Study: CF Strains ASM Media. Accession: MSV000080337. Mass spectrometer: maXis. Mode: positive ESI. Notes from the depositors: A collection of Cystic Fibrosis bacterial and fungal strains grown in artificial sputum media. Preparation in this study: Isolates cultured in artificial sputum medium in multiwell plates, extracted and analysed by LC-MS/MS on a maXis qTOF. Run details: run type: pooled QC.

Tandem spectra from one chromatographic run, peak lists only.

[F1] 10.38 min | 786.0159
82.0755; 12
87.0467; 32
117.0913; 15
125.0015; 13
175.1389; 12
184.0736; 100
186.0789; 15
200.1202; 24
203.1255; 37
206.1301; 12
229.1382; 14
244.1584; 14
258.1629; 35
261.1708; 26
277.2026; 11
296.1831; 13
319.2095; 30
417.2486; 24
507.0687; 13
561.4947; 12
563.3945; 11
619.5255; 13
689.6427; 22
724.5125; 19
772.5397; 12
782.5713; 31
783.5659; 22
786.0204; 18

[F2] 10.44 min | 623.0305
97.1050; 15
115.0887; 15
151.1462; 17
215.0168; 23
221.1549; 20
233.1710; 15
262.2483; 15
264.2668; 84
265.2718; 41
266.9432; 15
269.2998; 15
282.2787; 57
289.0084; 17
316.1699; 16
325.1542; 16
347.2166; 16
351.3050; 16
351.9643; 30
352.9592; 18
363.0199; 17
476.0012; 18
540.0066; 100
540.0605; 23
558.0163; 16
604.6109; 22
620.3648; 20
621.4908; 18
623.0345; 95

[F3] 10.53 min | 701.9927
87.0452; 18
88.8853; 12
99.0843; 10
142.9442; 10
157.1227; 21
158.1465; 9
175.1336; 10
178.1241; 11
183.9140; 10
184.0734; 85
184.1013; 10
186.1233; 10
203.1284; 12
215.1593; 9
229.1846; 11
233.1681; 15
235.1631; 12
260.1634; 12
264.1899; 9
291.2500; 10
343.0364; 9
344.9757; 11
393.2302; 10
429.3013; 9
470.3159; 10
563.5042; 100
564.5077; 43
605.5561; 14

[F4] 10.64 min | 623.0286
97.0618; 19
101.0741; 19
115.0892; 21
125.9892; 24
170.9625; 23
260.1661; 23
264.2684; 100
265.2716; 23
274.9297; 19
281.2711; 19
282.2744; 27
283.3218; 19
289.9343; 21
340.3535; 31
351.3055; 18
413.9661; 27
415.9763; 42
455.9782; 36
475.9948; 29
476.9992; 30
477.9903; 53
513.3492; 20
540.0045; 67
558.0027; 27
619.3634; 38
620.3623; 21
621.4028; 20
623.0371; 80

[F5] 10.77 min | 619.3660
123.1360; 36
171.1130; 34
191.1791; 38
221.1454; 42
227.0792; 38
227.9817; 39
236.2401; 35
264.2643; 90
282.2746; 80
300.2946; 39
338.3499; 58
349.2187; 42
355.3712; 36
393.9652; 36
396.3175; 40
396.9390; 35
413.9763; 35
431.9771; 40
455.9836; 77
477.9932; 96
540.0022; 52
559.5128; 46
560.5443; 34
574.3644; 72
575.3705; 36
616.4968; 45
617.5132; 54
619.3619; 100

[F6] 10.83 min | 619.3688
154.1350; 56
158.1290; 36
250.2621; 46
254.2495; 47
262.2611; 37
264.2695; 86
265.2751; 38
282.2810; 49
315.7318; 45
336.9664; 49
349.2828; 38
351.9666; 37
362.3007; 58
382.7911; 43
405.2365; 41
415.9750; 54
425.1267; 41
475.9825; 100
477.9868; 41
489.3081; 40
540.0060; 65
541.0132; 41
558.0205; 60
573.3506; 38
616.4970; 49
616.5721; 63
617.4202; 43
619.3632; 60

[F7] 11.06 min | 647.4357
115.0866; 31
230.2451; 12
235.1635; 11
252.2661; 12
260.1697; 11
262.2724; 11
263.2182; 12
264.2683; 100
265.2694; 21
266.2650; 9
278.8099; 9
280.2652; 11
282.2790; 26
308.2951; 10
320.2229; 10
369.3153; 18
413.2188; 9
419.2005; 10
510.9521; 10
560.5103; 9
588.5291; 9
588.8765; 13
589.5300; 18
628.5811; 10
630.6143; 10
644.6031; 15
645.2429; 10
647.4404; 28

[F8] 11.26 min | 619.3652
109.0995; 15
208.1153; 14
228.9619; 16
245.2278; 15
252.2756; 18
262.2527; 15
264.2690; 60
265.2768; 21
268.2585; 15
283.2887; 33
290.9718; 17
311.2920; 17
322.2323; 14
333.9482; 15
386.3463; 16
477.9832; 22
495.0190; 18
516.3222; 19
538.0372; 14
540.0089; 18
541.0062; 16
560.5384; 15
570.5222; 16
573.3547; 26
601.5875; 15
616.4857; 16
617.3961; 20
619.3620; 100

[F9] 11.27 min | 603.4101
87.0451; 23
109.1016; 14
121.1027; 12
125.1318; 12
149.1343; 18
218.9345; 20
237.1184; 20
254.8141; 14
255.1601; 13
263.1343; 12
282.2758; 17
297.1758; 14
309.9831; 12
326.2161; 13
331.2112; 14
332.2902; 13
379.9883; 19
381.2798; 13
419.2615; 13
431.2309; 13
473.2904; 13
474.3162; 13
557.4929; 15
600.5543; 15
600.6566; 13
601.4645; 15
601.5133; 29
603.4099; 100

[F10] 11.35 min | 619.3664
149.1246; 26
195.1358; 26
217.9210; 28
244.9166; 31
250.1426; 25
252.2685; 25
264.2645; 46
282.2820; 24
289.9385; 21
355.3797; 28
413.9795; 22
436.9753; 22
455.9912; 38
477.9873; 35
490.3006; 23
512.4764; 22
515.3093; 24
540.0058; 66
541.0107; 21
571.2869; 21
573.3525; 32
610.2139; 24
616.5253; 22
617.3721; 22
617.4382; 25
617.5084; 20
617.5721; 23
619.3654; 100

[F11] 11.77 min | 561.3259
106.9694; 19
125.0252; 23
183.0633; 15
243.8571; 18
282.2757; 16
290.9482; 19
298.3524; 19
299.2963; 16
309.3231; 14
310.3074; 30
323.1001; 18
349.8368; 21
355.1138; 15
361.6541; 22
383.2698; 17
457.2849; 13
469.3335; 15
491.3816; 15
513.3815; 15
514.3549; 18
515.3248; 55
517.3572; 16
557.6292; 18
558.5073; 15
559.3840; 100
559.4379; 33
559.5129; 40
561.3311; 68

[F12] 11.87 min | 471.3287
175.0413; 12
218.0858; 10
242.9303; 12
244.0500; 11
261.1234; 7
282.7810; 7
287.1871; 14
304.0835; 10
326.3138; 10
327.9821; 15
343.1439; 10
366.1902; 11
371.1597; 10
385.1565; 6
385.1955; 9
427.3028; 6
428.2566; 10
447.4980; 6
469.3230; 12
469.3689; 9
471.3294; 100

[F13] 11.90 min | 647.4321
115.0877; 10
123.1451; 9
135.0008; 10
137.0828; 10
157.1007; 13
206.8925; 10
238.9431; 10
242.2794; 11
261.1741; 10
262.2528; 12
264.2679; 100
265.2278; 9
265.2685; 19
282.2763; 31
301.0605; 9
311.1741; 13
311.2798; 11
339.6536; 10
351.3046; 17
423.2350; 9
446.6939; 10
475.2299; 10
577.4991; 10
603.4658; 10
613.3160; 12
632.6207; 11
645.6161; 9
647.4325; 34

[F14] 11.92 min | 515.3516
147.0778; 14
163.0533; 14
177.1514; 11
190.8716; 13
223.1366; 14
225.1276; 12
231.2229; 17
244.8571; 11
256.2626; 17
256.2945; 21
257.2660; 9
274.2707; 12
283.2685; 11
284.2660; 15
285.8175; 13
297.8164; 10
315.0605; 15
355.2104; 13
372.2658; 12
397.7954; 10
427.7984; 10
470.3925; 17
471.8034; 11
497.1700; 10
512.5140; 13
512.6601; 9
513.3860; 27
515.3560; 100

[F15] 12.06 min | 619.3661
87.0433; 13
133.0907; 10
184.8888; 12
198.8634; 10
205.1068; 11
206.8928; 11
216.9333; 9
264.2664; 15
282.2815; 16
288.9241; 8
290.1113; 9
352.9782; 8
358.3729; 10
372.1670; 9
382.9704; 9
391.2697; 11
458.9869; 10
465.3243; 12
490.2880; 12
515.3338; 12
540.0128; 22
540.0544; 12
558.0170; 11
559.0070; 9
573.3702; 10
579.4456; 11
616.5850; 15
619.3652; 100

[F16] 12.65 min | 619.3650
121.0629; 52
125.9895; 39
130.1556; 44
182.8886; 42
219.0817; 42
260.9431; 43
262.2489; 52
264.2704; 89
265.2692; 50
280.2590; 38
312.9688; 44
313.1306; 37
329.1020; 44
331.9571; 50
351.2437; 38
414.9785; 38
476.0063; 43
540.0024; 70
551.9685; 42
558.0091; 39
560.3975; 42
560.9105; 39
573.3708; 58
579.9050; 61
616.5840; 84
617.4045; 100
617.5944; 58
619.3653; 70

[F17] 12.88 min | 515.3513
98.9188; 14
121.9451; 9
149.1357; 11
165.9231; 9
201.1446; 11
203.0237; 10
206.0685; 9
213.0494; 9
213.1045; 17
216.9200; 18
217.1044; 8
228.2299; 9
232.9782; 9
233.0723; 10
237.2209; 10
257.2694; 13
283.2600; 15
285.2642; 9
288.2769; 8
289.1179; 8
371.1524; 8
400.2273; 9
469.3102; 16
470.3340; 8
484.3967; 12
512.5207; 15
513.5275; 10
515.3513; 100

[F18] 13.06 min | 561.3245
74.0330; 14
97.0993; 15
117.0914; 14
125.0209; 15
135.0056; 8
163.0183; 10
212.2164; 7
242.8712; 9
282.2807; 14
310.3582; 8
319.9388; 8
321.1881; 9
357.0084; 9
399.2411; 11
420.0480; 9
423.9641; 11
457.2896; 9
470.3251; 13
485.9815; 8
503.9137; 8
514.3825; 12
515.3139; 29
516.3275; 12
517.3443; 9
559.3820; 63
559.5117; 21
559.5842; 9
561.3274; 100

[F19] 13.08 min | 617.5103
114.1310; 13
156.1405; 11
158.9669; 11
190.9845; 11
210.9899; 14
216.9173; 13
221.1342; 11
227.1936; 12
251.1842; 10
264.2697; 14
270.9791; 11
277.0600; 11
307.1512; 10
387.0029; 17
391.9695; 12
411.9749; 13
415.2293; 11
452.3458; 14
490.3375; 11
557.8494; 10
559.5154; 13
560.5100; 13
577.4514; 15
578.9667; 10
614.5919; 11
615.4284; 11
615.5810; 100
617.5107; 20

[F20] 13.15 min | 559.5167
100.9180; 10
135.9327; 14
158.9573; 13
163.1520; 11
177.1272; 15
188.9044; 13
206.8947; 22
218.9337; 11
226.1214; 12
226.9481; 17
242.2878; 14
242.8526; 12
258.8621; 12
271.8951; 11
329.1763; 12
367.1471; 11
375.0893; 13
405.9272; 13
408.9489; 12
428.9947; 14
469.3186; 12
472.4329; 13
513.2442; 12
514.5092; 14
515.3197; 24
516.3337; 10
557.5375; 11
559.5192; 100

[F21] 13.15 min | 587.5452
90.9773; 11
161.0186; 11
199.1288; 11
200.9500; 12
216.9245; 13
226.9501; 9
239.8835; 11
258.2644; 13
262.0670; 11
264.9874; 11
281.1170; 11
283.2508; 15
305.1675; 10
309.9189; 9
312.8373; 15
339.1526; 12
383.0036; 10
391.1538; 15
402.4307; 12
459.3283; 11
460.3358; 13
480.5297; 14
503.0367; 9
520.9694; 9
546.0183; 12
547.4359; 9
585.4974; 16
587.5452; 100

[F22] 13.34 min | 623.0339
106.9652; 26
125.9872; 24
148.9305; 20
151.1413; 21
159.0552; 22
188.9516; 23
206.9755; 24
245.9319; 21
247.9967; 24
249.8848; 22
287.9516; 22
290.9268; 21
291.9484; 20
306.2670; 21
325.0897; 28
334.2897; 21
339.2765; 20
351.9508; 24
393.9618; 54
413.9793; 21
434.9996; 23
475.1521; 27
475.7936; 20
475.9930; 26
477.9839; 47
507.8026; 21
540.0057; 100
623.0295; 93

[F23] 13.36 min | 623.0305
83.9883; 29
102.0639; 33
111.1145; 24
151.0046; 27
159.0754; 25
183.0338; 22
184.0761; 23
215.0898; 30
217.9886; 24
234.9137; 26
244.8515; 25
247.8905; 23
285.8340; 22
292.9364; 24
293.0406; 28
331.9537; 23
393.9687; 53
413.9833; 34
415.9672; 25
455.9929; 33
477.9940; 53
521.9205; 30
538.0053; 22
540.0069; 100
540.1025; 22
541.0284; 27
558.0164; 40
623.0262; 88

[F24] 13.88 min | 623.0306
133.0859; 13
181.9539; 23
186.9674; 13
244.9413; 12
289.9434; 15
291.9402; 12
298.8844; 12
331.9425; 12
353.9482; 17
393.9706; 28
409.7061; 13
413.9895; 20
415.9682; 23
435.1981; 16
449.8333; 12
455.9862; 38
475.9951; 26
476.9923; 14
477.9852; 57
478.0721; 12
494.0017; 13
501.5634; 13
540.0045; 95
541.0110; 17
548.7824; 12
558.0160; 44
559.0173; 13
623.0312; 100

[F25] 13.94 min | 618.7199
140.0005; 27
195.9753; 25
264.9206; 23
269.9332; 23
274.9331; 23
286.9440; 28
289.9386; 30
299.8961; 23
311.9452; 36
331.9554; 59
341.1429; 23
347.9691; 25
353.9572; 22
370.9637; 35
373.9714; 25
393.9654; 24
415.9727; 45
452.7478; 34
455.9874; 36
468.8814; 25
475.9947; 28
477.9802; 56
478.9928; 36
486.2571; 24
540.0054; 100
556.7564; 31
558.0165; 25
605.7978; 23
